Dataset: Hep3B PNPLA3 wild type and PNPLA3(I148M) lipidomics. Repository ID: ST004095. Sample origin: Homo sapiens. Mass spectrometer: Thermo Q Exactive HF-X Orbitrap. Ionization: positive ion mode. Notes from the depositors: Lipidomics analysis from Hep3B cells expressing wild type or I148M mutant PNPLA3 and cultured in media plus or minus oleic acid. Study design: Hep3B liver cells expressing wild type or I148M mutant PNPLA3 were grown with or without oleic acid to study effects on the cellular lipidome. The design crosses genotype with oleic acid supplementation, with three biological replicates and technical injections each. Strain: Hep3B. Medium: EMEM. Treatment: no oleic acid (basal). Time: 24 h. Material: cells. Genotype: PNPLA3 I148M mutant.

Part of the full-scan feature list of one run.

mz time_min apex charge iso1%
1399.3131 23.74 1.2e6 1 104
760.6902 23.80 6.7e5 - -
1006.9728 23.83 1.1e6 1 56
1075.0266 23.84 5.9e5 - -
1047.0048 23.89 2.7e6 1 79
1503.4538 24.00 6.4e5 1 106
1548.4337 24.03 1.4e6 1 103
1527.4604 24.03 5.8e5 1 40
780.7589 24.05 7.0e6 1 60
807.7698 24.05 6.5e5 1 68
1020.9885 24.17 2.5e6 1 77
1491.4530 24.35 5.4e6 1 120
754.7432 24.35 1.4e6 1 56
1496.4046 24.35 7.2e5 1 138
1531.4840 24.36 6.0e5 1 104
1101.0510 24.44 7.1e5 1 76
271.1515 24.51 1.7e6 - -
1075.0361 24.54 1.2e6 1 76
369.3514 24.78 1.4e6 1 31
717.6119 24.84 9.8e5 - -
504.0406 24.99 8.6e5 1 18
213.0869 25.02 1.4e6 - -
441.2975 25.02 6.0e5 - -
226.9515 25.04 4.8e6 1 4
294.9389 25.04 1.3e6 - -
362.9262 25.04 1.2e6 - -
217.1046 25.04 1.1e6 - -
430.9138 25.04 9.5e5 - -
288.9221 25.05 1.3e6 - -
242.9255 25.05 8.7e5 - -
272.9444 25.05 8.5e5 1 12
230.1239 25.07 1.6e6 1 12
249.1547 25.07 9.6e5 1 17
220.9347 25.07 7.9e5 - -
265.1323 25.07 6.0e5 - -
246.1013 25.15 2.7e6 1 10
227.0703 25.18 4.1e6 1 9
316.0016 25.18 6.4e5 1 11
285.2172 25.18 5.8e5 1 14
208.0394 25.26 1.8e6 1 8
760.5818 28.49 1.4e6 1 40
733.5535 28.49 5.9e5 - -
